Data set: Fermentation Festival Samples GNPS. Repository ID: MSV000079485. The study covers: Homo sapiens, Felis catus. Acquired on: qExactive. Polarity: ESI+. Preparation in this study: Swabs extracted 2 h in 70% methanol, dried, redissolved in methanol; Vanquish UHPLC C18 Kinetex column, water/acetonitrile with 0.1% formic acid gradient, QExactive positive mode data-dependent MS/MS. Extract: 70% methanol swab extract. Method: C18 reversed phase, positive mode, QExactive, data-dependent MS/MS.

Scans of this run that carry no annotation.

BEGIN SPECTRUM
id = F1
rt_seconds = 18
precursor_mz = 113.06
113.060 ... 100%
103.774 ... 3%
END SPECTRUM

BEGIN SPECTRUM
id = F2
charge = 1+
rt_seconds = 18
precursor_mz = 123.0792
123.080 ... 100%
105.034 ... 53%
108.058 ... 6%
END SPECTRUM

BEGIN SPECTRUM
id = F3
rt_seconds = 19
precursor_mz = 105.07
105.070 ... 100%
103.055 ... 17%
END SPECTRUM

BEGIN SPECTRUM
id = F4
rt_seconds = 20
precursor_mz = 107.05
107.049 ... 100%
105.070 ... 55%
105.045 ... 15%
END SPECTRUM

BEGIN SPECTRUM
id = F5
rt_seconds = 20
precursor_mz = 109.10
109.101 ... 100%
107.049 ... 7%
107.086 ... 5%
END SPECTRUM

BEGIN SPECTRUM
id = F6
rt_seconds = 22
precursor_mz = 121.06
105.070 ... 100%
103.055 ... 29%
119.086 ... 15%
105.045 ... 11%
END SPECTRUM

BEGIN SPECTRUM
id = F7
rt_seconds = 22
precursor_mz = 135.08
107.086 ... 100%
135.080 ... 21%
119.086 ... 11%
105.070 ... 11%
107.049 ... 11%
109.065 ... 4%
117.070 ... 3%
END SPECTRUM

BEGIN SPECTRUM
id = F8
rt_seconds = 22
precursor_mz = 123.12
123.117 ... 100%
105.034 ... 30%
108.057 ... 4%
121.101 ... 2%
END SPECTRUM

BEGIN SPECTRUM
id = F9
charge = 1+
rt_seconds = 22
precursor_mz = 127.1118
109.101 ... 100%
127.112 ... 42%
109.065 ... 28%
109.028 ... 3%
END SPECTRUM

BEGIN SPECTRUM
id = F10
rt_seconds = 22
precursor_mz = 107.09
105.070 ... 100%
105.045 ... 37%
END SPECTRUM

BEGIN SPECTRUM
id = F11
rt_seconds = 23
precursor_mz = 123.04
105.034 ... 100%
108.057 ... 21%
105.070 ... 10%
END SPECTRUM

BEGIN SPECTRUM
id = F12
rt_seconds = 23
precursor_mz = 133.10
105.070 ... 100%
133.101 ... 83%
115.055 ... 4%
131.086 ... 4%
END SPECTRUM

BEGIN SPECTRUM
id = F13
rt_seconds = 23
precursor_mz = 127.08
109.101 ... 100%
109.065 ... 33%
109.029 ... 3%
END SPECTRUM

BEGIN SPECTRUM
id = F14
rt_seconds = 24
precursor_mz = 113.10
113.096 ... 100%
110.837 ... 5%
END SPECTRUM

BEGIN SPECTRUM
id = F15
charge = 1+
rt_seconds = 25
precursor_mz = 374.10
288.007 ... 100%
287.007 ... 49%
286.009 ... 38%
358.069 ... 24%
302.060 ... 10%
271.976 ... 9%
269.979 ... 6%
249.252 ... 5%
101.951 ... 5%
END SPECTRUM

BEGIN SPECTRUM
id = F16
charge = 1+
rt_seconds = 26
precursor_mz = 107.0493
107.049 ... 100%
105.070 ... 61%
105.045 ... 20%
END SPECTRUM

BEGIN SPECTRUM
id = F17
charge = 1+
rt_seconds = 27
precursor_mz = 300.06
300.062 ... 100%
282.051 ... 11%
286.029 ... 8%
284.028 ... 3%
172.086 ... 2%
106.113 ... 2%
257.983 ... 2%
249.079 ... 2%
154.990 ... 2%
259.862 ... 2%
144.834 ... 2%
END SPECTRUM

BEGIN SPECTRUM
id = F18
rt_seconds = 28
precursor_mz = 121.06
105.070 ... 100%
103.055 ... 35%
119.086 ... 17%
105.045 ... 11%
END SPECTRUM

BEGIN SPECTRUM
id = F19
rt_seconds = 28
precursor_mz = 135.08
107.086 ... 100%
135.081 ... 20%
107.049 ... 14%
119.086 ... 12%
105.070 ... 11%
109.065 ... 4%
END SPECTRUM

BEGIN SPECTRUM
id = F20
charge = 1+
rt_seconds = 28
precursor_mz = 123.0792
123.080 ... 100%
105.034 ... 57%
108.058 ... 5%
END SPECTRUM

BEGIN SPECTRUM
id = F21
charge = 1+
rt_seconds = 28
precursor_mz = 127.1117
109.101 ... 100%
109.065 ... 26%
127.112 ... 26%
109.028 ... 3%
END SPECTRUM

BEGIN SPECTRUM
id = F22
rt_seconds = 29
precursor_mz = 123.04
105.034 ... 100%
108.058 ... 11%
105.070 ... 8%
END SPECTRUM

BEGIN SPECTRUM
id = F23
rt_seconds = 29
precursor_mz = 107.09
105.070 ... 100%
105.045 ... 35%
101.126 ... 3%
END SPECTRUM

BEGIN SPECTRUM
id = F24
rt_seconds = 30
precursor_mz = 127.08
109.101 ... 100%
109.065 ... 28%
109.029 ... 3%
114.044 ... 2%
END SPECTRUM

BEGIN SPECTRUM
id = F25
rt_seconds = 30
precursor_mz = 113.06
113.060 ... 100%
101.005 ... 3%
END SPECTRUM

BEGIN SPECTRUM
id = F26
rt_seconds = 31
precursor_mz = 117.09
115.054 ... 100%
117.091 ... 88%
103.328 ... 18%
105.425 ... 15%
END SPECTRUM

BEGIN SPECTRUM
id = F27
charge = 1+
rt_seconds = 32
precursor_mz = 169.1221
107.086 ... 100%
151.112 ... 37%
123.117 ... 18%
109.102 ... 18%
141.055 ... 18%
169.122 ... 8%
109.029 ... 8%
133.101 ... 7%
109.065 ... 5%
123.081 ... 5%
105.070 ... 3%
126.031 ... 3%
111.045 ... 2%
END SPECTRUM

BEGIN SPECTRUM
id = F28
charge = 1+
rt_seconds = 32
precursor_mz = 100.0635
100.076 ... 100%
100.112 ... 25%
100.510 ... 4%
END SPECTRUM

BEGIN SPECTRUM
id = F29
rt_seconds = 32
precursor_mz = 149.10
130.966 ... 100%
107.951 ... 57%
125.961 ... 37%
105.034 ... 16%
121.029 ... 14%
121.966 ... 8%
113.964 ... 7%
131.085 ... 4%
121.065 ... 4%
115.970 ... 3%
131.049 ... 3%
121.101 ... 3%
107.086 ... 2%
112.956 ... 2%
END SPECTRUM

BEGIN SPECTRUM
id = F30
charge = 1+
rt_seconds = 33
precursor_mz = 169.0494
141.054 ... 100%
169.049 ... 76%
109.029 ... 30%
126.031 ... 15%
154.026 ... 6%
111.008 ... 6%
123.081 ... 5%
107.086 ... 4%
111.044 ... 4%
151.075 ... 3%
125.060 ... 3%
109.065 ... 3%
133.065 ... 2%
END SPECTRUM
